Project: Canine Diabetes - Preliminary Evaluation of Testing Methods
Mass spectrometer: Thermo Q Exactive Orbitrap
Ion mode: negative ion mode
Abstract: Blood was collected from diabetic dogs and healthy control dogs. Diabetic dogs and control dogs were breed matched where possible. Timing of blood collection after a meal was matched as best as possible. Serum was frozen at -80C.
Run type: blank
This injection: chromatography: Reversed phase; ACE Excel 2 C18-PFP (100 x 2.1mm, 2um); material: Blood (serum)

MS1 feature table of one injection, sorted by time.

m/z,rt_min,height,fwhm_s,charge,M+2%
394.8909,11.10,3.1e4,1,-,-
88.0036,11.11,1.1e5,20,-,-
91.0296,11.11,6.3e4,29,-,-
99.0197,11.11,3.5e4,25,-,-
180.0794,11.11,1.1e5,4,-,-
179.0712,11.12,1.5e5,4,-,-
180.8996,11.12,1.5e5,83,1,-
144.9432,11.12,3.5e4,83,-,-
135.0313,11.12,3.3e4,18,-,-
375.1172,11.14,1.4e5,2,1,-
189.0669,11.14,1.2e5,2,1,-
233.0566,11.14,6.0e4,2,-,-
90.9803,11.14,4.2e4,10,-,-
146.0611,11.14,4.2e4,2,-,-
144.0453,11.14,3.6e4,2,-,-
115.0148,11.15,3.7e4,83,-,-
239.0595,11.16,1.5e5,3,-,-
301.1654,11.16,4.0e4,2,-,-
82.0294,11.17,3.9e4,17,-,-
140.9862,11.18,1.5e5,83,-,-
243.1599,11.18,1.4e5,2,1,-
95.0248,11.18,6.3e4,26,-,-
126.0308,11.18,4.3e4,24,-,-
123.0201,11.18,3.6e4,23,-,-
214.0721,11.18,1.6e5,2,1,-
93.0074,11.18,1.1e5,5,-,-
356.1325,11.18,4.5e4,2,1,-
401.1325,11.19,3.4e4,2,-,-
211.1339,11.20,5.5e4,2,1,-
237.0743,11.21,1.1e5,3,1,-
125.0972,11.21,9.0e4,3,1,-
299.1862,11.21,5.2e4,4,1,-
145.9417,11.27,5.3e4,32,-,-
91.0296,11.27,6.2e4,6,-,-
227.1288,11.28,2.8e5,2,1,-
199.0975,11.29,6.5e4,3,-,-
288.1451,11.30,2.7e5,2,1,-
214.0721,11.30,1.9e5,2,1,-
356.1326,11.30,4.6e4,2,-,-
171.0665,11.30,1.4e5,2,1,-
94.9247,11.31,4.7e4,7,-,-
290.1972,11.31,1.3e5,15,-,-
187.1338,11.31,9.0e4,2,1,-
91.0296,11.31,6.4e4,7,-,-
272.1865,11.31,3.1e4,13,-,-
237.1132,11.31,3.1e4,2,-,-
349.1403,11.33,1.5e5,2,1,-
93.0074,11.33,1.1e5,6,-,-
188.9515,11.33,9.2e4,4,1,63
98.0244,11.33,7.3e4,4,-,-
343.2599,11.33,5.3e4,3,1,-
136.8945,11.34,5.7e4,31,-,-
221.0818,11.35,9.1e4,2,1,-
90.9332,11.36,4.0e4,30,-,-
260.9160,11.37,5.0e4,32,-,-
93.0074,11.37,1.0e5,4,-,-
146.9234,11.38,3.1e5,38,1,41
192.9286,11.38,2.7e5,42,-,-
194.9242,11.38,1.1e5,35,-,-
82.9536,11.38,5.2e4,31,-,-
329.2330,11.39,2.3e5,3,1,-
146.9660,11.39,1.2e5,31,-,-
189.9315,11.39,8.7e4,32,-,-
231.9315,11.39,8.6e4,77,-,-
152.0354,11.39,5.2e4,6,-,-
239.1290,11.39,4.3e4,2,-,-
142.0411,11.39,3.1e4,39,-,-
120.0567,11.40,1.3e5,39,-,-
140.0465,11.40,7.5e4,13,-,-
117.0204,11.40,5.1e4,39,-,-
102.9333,11.40,4.7e4,30,-,-
280.1684,11.40,4.6e4,13,-,-
189.0784,11.40,4.2e4,2,-,-
166.0623,11.40,4.2e4,4,-,-
119.0363,11.40,3.9e4,54,-,-
170.8708,11.40,1.1e5,3,-,-
118.0410,11.40,9.4e4,19,-,-
116.0352,11.40,3.3e4,24,-,-
128.8778,11.40,3.2e4,3,-,-
349.1020,11.40,2.2e5,3,1,-
468.0853,11.40,6.9e4,1,-,-
384.0543,11.40,4.9e4,2,-,-
348.1669,11.40,4.7e4,2,-,-
187.0629,11.40,3.8e4,2,-,-
173.0824,11.40,3.4e4,10,-,-
390.0692,11.41,5.5e4,2,-,-
412.0562,11.41,4.7e4,2,-,-
207.9310,11.41,4.5e4,31,-,-
124.0516,11.41,1.4e5,17,-,-
134.0361,11.41,1.2e5,25,-,-
121.0519,11.41,9.6e4,2,-,-
125.0356,11.41,9.1e4,24,-,-
107.0249,11.41,8.5e4,17,-,-
186.0783,11.41,8.4e4,2,-,-
108.0202,11.41,8.1e4,5,-,-
175.0625,11.41,6.9e4,3,-,-
137.0357,11.41,5.0e4,26,-,-
141.0307,11.41,4.2e4,8,-,-
163.0628,11.41,2.9e5,3,-,-
613.2073,11.41,2.2e5,2,1,-
619.2235,11.41,1.3e5,2,1,-
107.0442,11.41,1.1e5,16,-,-
132.0568,11.41,1.1e5,3,-,-
462.0691,11.41,1.0e5,2,-,-
345.1554,11.41,9.5e4,1,-,-
150.0670,11.41,7.7e4,1,-,-
184.0627,11.41,6.3e4,1,-,-
384.0832,11.42,3.5e4,2,-,-
838.3522,11.42,2.9e5,1,1,-
832.3330,11.42,1.7e5,1,1,-
360.1110,11.42,1.6e5,3,-,-
410.0535,11.42,1.2e5,2,-,-
366.0497,11.42,1.1e5,2,-,-
118.0661,11.42,8.7e4,1,-,-
389.9959,11.42,2.1e5,2,-,-
362.0997,11.42,2.1e5,3,-,-
98.9955,11.42,9.4e4,2,-,-
401.1833,11.42,9.1e4,2,-,-
144.9919,11.42,7.2e4,3,-,-
619.1529,11.42,4.7e4,2,-,-
877.3620,11.43,1.8e5,1,1,-
391.9928,11.43,1.7e5,2,-,-
871.3455,11.43,1.3e5,1,-,-
152.0462,11.43,9.8e4,2,-,-
146.0612,11.43,3.7e4,2,-,-
164.8359,11.43,1.6e5,5,-,-
658.2355,11.43,7.0e4,2,-,-
172.0628,11.43,4.1e4,5,-,-
916.3711,11.44,1.4e5,1,1,-
652.2188,11.44,1.1e5,1,-,-
212.9796,11.44,3.3e4,2,-,-
699.1705,11.44,3.4e4,2,-,-
366.1312,11.45,9.8e4,2,-,-
645.2317,11.45,3.9e4,2,-,-
440.1922,11.45,3.5e4,2,-,-
933.4019,11.45,3.1e5,2,1,-
949.3681,11.45,2.5e5,2,1,30
100.0034,11.45,2.3e5,3,-,-
388.1133,11.45,1.7e5,3,-,-
116.0502,11.45,1.3e5,2,-,-
319.1300,11.45,1.1e5,1,-,-
360.1573,11.45,9.5e4,2,-,-
175.0627,11.45,8.8e4,1,-,-
149.0466,11.45,1.1e5,1,-,-
157.0769,11.45,7.8e4,1,-,-
114.0196,11.45,7.2e4,2,-,-
692.2329,11.45,6.8e4,2,-,-
373.1284,11.46,1.3e5,3,-,-
275.0685,11.46,6.9e4,2,-,-
182.9884,11.46,9.3e4,7,-,-
423.0940,11.46,7.9e4,1,-,-
965.3363,11.46,6.5e4,2,-,-
399.1220,11.46,3.1e5,3,1,-
363.0913,11.46,2.5e5,3,1,-
691.2309,11.46,2.0e5,2,-,-
429.0065,11.46,1.6e5,3,-,-
431.0051,11.46,1.1e5,2,-,-
185.0713,11.46,5.8e4,2,-,-
449.0649,11.47,1.5e5,3,1,52
697.1735,11.47,9.1e4,2,-,-
155.1076,11.47,8.3e4,1,-,-
709.2013,11.47,5.6e4,1,-,-
697.2458,11.47,1.4e5,2,1,-
501.0808,11.47,1.0e5,2,1,-
423.0641,11.47,5.9e4,1,-,-
759.2180,11.47,4.7e4,1,-,-
170.8708,11.48,1.0e5,4,-,-
172.8676,11.48,5.7e4,4,-,-
507.0964,11.48,5.6e4,1,-,-
248.9800,11.48,4.9e4,5,-,-
128.8778,11.48,4.1e4,3,-,-
202.0733,11.48,3.9e4,5,-,-
213.0152,11.48,1.2e5,13,-,-
140.0465,11.48,7.2e4,51,-,-
164.0466,11.48,5.7e4,5,-,-
126.8810,11.48,5.0e4,6,-,-
161.0468,11.48,4.8e4,9,-,-
137.0356,11.48,3.6e4,83,-,-
115.0400,11.48,3.5e4,143,-,-
123.0201,11.48,3.5e4,51,-,-
88.0036,11.49,1.0e5,12,-,-
196.0250,11.49,8.0e4,62,-,-
84.0086,11.49,4.7e4,15,-,-
177.0780,11.49,4.5e4,4,-,-
116.0352,11.49,4.4e4,17,-,-
166.0622,11.49,4.2e4,10,-,-
189.0782,11.49,4.1e4,7,-,-
187.0976,11.49,3.6e4,32,-,-
154.0621,11.49,3.3e4,17,-,-
99.0197,11.49,3.1e4,17,-,-
95.0247,11.49,6.6e4,15,-,-
141.0306,11.49,3.6e4,36,-,-
170.9442,11.49,7.9e4,80,-,-
178.9489,11.49,6.9e4,54,-,-
119.9470,11.50,1.6e5,62,-,-
158.9785,11.50,1.4e5,70,-,-
101.0241,11.50,4.3e4,103,-,-
115.0148,11.50,3.1e4,64,-,-
265.1421,11.50,4.9e4,2,-,-
304.9138,11.50,4.7e4,34,-,-
183.1024,11.50,3.1e4,3,-,-
387.2863,11.51,1.8e5,3,1,-
146.9610,11.52,1.1e5,57,-,-
98.0244,11.53,7.1e4,24,-,-
166.9242,11.53,1.1e5,55,-,-
94.9247,11.54,5.0e4,64,-,-
331.2489,11.55,6.2e4,3,1,-
89.0240,11.56,1.7e5,102,-,-
270.2073,11.56,6.4e4,2,1,-
201.1495,11.57,6.5e4,4,1,-
378.9181,11.57,3.2e4,38,-,-
310.9308,11.59,7.4e4,67,-,-
238.9315,11.60,4.2e4,88,-,-
232.9145,11.60,5.4e4,54,-,-
257.1757,11.60,4.2e4,3,-,-
251.0924,11.64,6.9e4,2,-,-
207.1025,11.64,6.2e4,2,1,-
459.1912,11.64,4.0e4,4,-,-
465.2079,11.65,4.4e4,4,1,-
397.2204,11.66,2.8e5,4,1,-
253.1444,11.66,1.5e5,2,1,-
365.2097,11.66,1.3e5,4,1,32
90.9333,11.66,4.8e4,13,-,-
129.9758,11.66,2.0e5,62,-,-
387.1919,11.66,4.3e4,4,-,-
237.1131,11.66,3.6e4,2,-,-
248.9603,11.67,1.5e5,117,-,-
164.9569,11.67,6.6e4,75,-,-
82.9536,11.68,5.3e4,13,-,-
201.1496,11.68,5.5e4,3,1,-
331.2495,11.69,9.2e4,2,1,-
114.9898,11.70,6.1e4,158,-,-
75.0082,11.70,4.2e4,108,-,-
92.9277,11.75,7.6e4,123,-,-
90.9332,11.75,5.8e4,4,-,-
311.1862,11.77,1.6e5,2,1,-
193.0867,11.78,6.7e4,2,-,-
316.9476,11.79,4.9e4,99,-,-
325.2017,11.81,1.0e5,2,1,-
253.1807,11.81,3.1e4,2,-,-
94.9804,11.83,3.6e4,131,-,-
207.9310,11.83,3.4e4,65,-,-
95.0247,11.83,5.8e4,10,-,-
82.0294,11.83,4.4e4,34,-,-
287.2226,11.85,4.0e4,2,-,-
241.1443,11.85,3.3e4,10,-,-
207.1388,11.86,1.5e5,3,1,-
201.9912,11.87,1.3e5,3,1,34
331.2489,11.88,9.9e4,2,1,-
307.1549,11.90,8.2e4,2,1,-
91.0261,11.91,4.5e4,35,-,-
98.0244,11.94,6.5e4,15,-,-
314.1608,11.95,2.9e5,2,1,-
240.0876,11.95,1.5e5,2,1,-
88.0036,11.95,9.5e4,46,-,-
197.0818,11.95,8.2e4,2,1,-
382.1482,11.96,4.1e4,2,-,-
257.1757,12.00,1.3e5,2,1,-
128.9597,12.00,3.4e4,100,-,-
183.1024,12.01,5.5e4,3,-,-
90.9332,12.01,6.2e4,17,-,-
201.1495,12.01,4.9e4,3,-,-
104.9537,12.05,1.8e5,114,-,-
213.0555,12.05,6.9e4,2,1,-
166.0510,12.06,3.9e4,4,-,-
191.1077,12.06,3.1e4,2,-,-
279.1599,12.07,5.7e4,2,1,-
261.1495,12.07,3.1e4,2,-,-
95.0247,12.09,6.9e4,20,-,-
236.1416,12.10,8.3e4,2,1,-
177.0919,12.10,8.1e4,2,1,-
82.9536,12.10,5.8e4,81,-,-
221.1543,12.11,1.2e5,2,1,-
361.1630,12.11,3.1e5,2,1,-
236.1055,12.11,1.3e5,2,1,-
220.1458,12.11,5.4e4,2,-,-
90.9801,12.11,4.5e4,6,-,-
423.1333,12.11,3.5e4,2,-,-
329.1523,12.12,1.3e5,2,1,31
197.9630,12.12,9.5e4,61,-,-
273.2071,12.12,7.1e4,2,1,-
351.1342,12.12,5.0e4,2,1,37
429.1508,12.12,4.3e4,2,-,-
395.2437,12.12,6.9e4,2,1,-
431.2203,12.12,4.1e4,2,1,33
88.9877,12.14,1.8e5,3,-,-
90.9332,12.14,7.3e4,12,-,-
84.0280,12.15,3.8e4,27,-,-
146.9659,12.16,1.8e5,62,-,-
169.1232,12.16,6.3e4,2,-,-
377.1579,12.17,6.6e4,3,1,-
355.1762,12.17,3.8e4,2,1,-
207.1388,12.19,2.5e5,3,1,-
243.1962,12.19,6.4e4,2,1,-
307.1546,12.22,3.8e4,2,1,-
88.9877,12.23,2.0e5,9,-,-
98.0244,12.23,6.8e4,84,-,-
435.2959,12.26,5.5e4,2,1,-
287.2226,12.27,5.2e4,2,1,-
121.9441,12.28,6.5e4,62,-,-
343.2123,12.32,7.8e4,2,1,-
435.2960,12.33,2.5e5,2,1,5
136.8946,12.33,9.9e4,70,-,-
425.2676,12.33,6.6e4,2,1,33
90.9332,12.37,6.9e4,8,-,-
126.0309,12.38,4.3e4,12,-,-
112.0152,12.38,3.3e4,4,-,-
162.0672,12.38,3.2e4,4,-,-
309.1707,12.41,1.9e5,5,1,-
112.9986,12.41,1.4e5,9,-,-
287.2226,12.41,5.9e4,2,1,-
180.8996,12.42,1.5e5,94,-,-
258.9155,12.42,9.1e4,127,-,-
277.1806,12.42,6.7e4,2,1,-
102.9487,12.42,6.2e4,163,-,-
136.9096,12.42,5.3e4,100,-,-
205.8395,12.42,3.9e4,23,-,-
128.8778,12.42,3.9e4,1,-,-
207.8365,12.42,3.9e4,18,-,-
326.9031,12.42,3.4e4,88,-,-
240.9108,12.42,3.3e4,58,-,-
188.9331,12.42,5.2e4,134,-,-
90.9803,12.45,4.6e4,14,-,-
368.9762,12.47,4.4e4,8,-,-
271.1913,12.48,9.5e4,2,1,-
285.2069,12.48,3.1e4,5,-,-
88.9877,12.48,1.7e5,8,-,-
93.0073,12.52,1.1e5,209,-,-
315.2537,12.52,5.7e4,3,-,-
785.4736,12.53,1.7e5,2,1,42
251.1320,12.53,1.6e5,7,-,-
437.2403,12.53,1.3e5,3,1,-
488.2377,12.54,6.6e4,4,-,-
144.9431,12.54,3.6e4,84,-,-
88.9877,12.55,1.4e5,4,-,-
112.9986,12.57,1.3e5,3,-,-
524.2783,12.57,3.6e4,3,1,-
197.9630,12.58,7.3e4,25,-,-
500.2780,12.61,1.0e5,3,1,-
307.1163,12.61,5.8e4,2,-,-
195.1389,12.61,5.1e4,2,-,-
90.9806,12.61,4.5e4,8,-,-
255.1964,12.61,4.4e4,3,-,-
146.9659,12.62,1.6e5,49,-,-
88.9877,12.63,1.4e5,7,-,-
112.9986,12.64,1.3e5,4,-,-
290.0381,12.64,4.0e4,3,-,-
90.9332,12.64,7.9e4,23,-,-
88.0036,12.64,7.3e4,55,-,-
300.0669,12.64,4.3e4,3,1,-
271.0642,12.65,3.2e4,3,-,-
257.0485,12.66,5.2e4,3,1,-
121.9441,12.66,5.2e4,31,-,-
215.1650,12.66,3.6e4,3,-,-
286.0511,12.66,3.6e4,3,-,-
276.0223,12.66,3.6e4,3,-,-
379.1736,12.68,4.1e4,2,-,-
315.2538,12.69,3.1e5,2,1,-
443.2646,12.70,3.6e4,2,-,-
239.1288,12.72,1.0e5,3,1,-
135.0200,12.72,3.2e4,103,-,-
112.9986,12.73,1.4e5,5,-,-
346.9744,12.73,3.2e4,6,-,-
368.9761,12.74,1.7e5,7,1,-
413.9696,12.74,4.2e4,6,-,-
145.9316,12.74,3.7e4,53,-,-
500.2783,12.75,8.4e4,2,1,-
329.1522,12.76,1.2e5,2,1,31
351.1342,12.76,6.8e4,2,1,31
441.1061,12.76,5.1e4,2,-,-
588.3300,12.76,3.8e4,4,1,-
422.1042,12.76,3.1e4,2,-,-
393.1006,12.76,1.1e5,2,1,-
429.1507,12.76,6.1e4,2,1,-
423.1335,12.76,5.2e4,2,-,-
383.2415,12.77,5.8e4,2,1,-
313.0783,12.79,2.6e5,3,1,17
396.0002,12.79,4.2e4,3,-,-
183.1389,12.81,3.4e4,2,-,-
165.8944,12.82,1.7e5,69,-,-
140.9861,12.84,1.9e5,332,-,-
164.8971,12.84,5.8e4,43,-,-
90.9803,12.84,4.4e4,8,-,-
335.0513,12.84,3.2e4,2,-,-
214.0509,12.89,3.6e4,3,-,-
90.0094,12.89,3.3e4,5,-,-
249.1495,12.89,5.8e4,2,-,-
120.9076,12.89,4.6e4,44,-,-
90.9332,12.91,8.0e4,11,-,-
130.9360,12.91,3.5e4,50,-,-
229.1808,12.91,3.4e4,4,-,-
112.9986,12.91,1.3e5,15,-,-
129.9363,12.92,3.1e5,166,-,-
249.1129,12.94,1.3e5,2,1,-
101.9410,12.94,4.5e4,108,-,-
263.1650,12.94,9.7e4,2,1,-
213.8798,12.94,4.2e4,50,-,-
351.2304,12.95,1.3e5,2,1,33
285.2069,12.95,6.6e4,2,1,-
373.2125,12.95,4.3e4,2,-,-
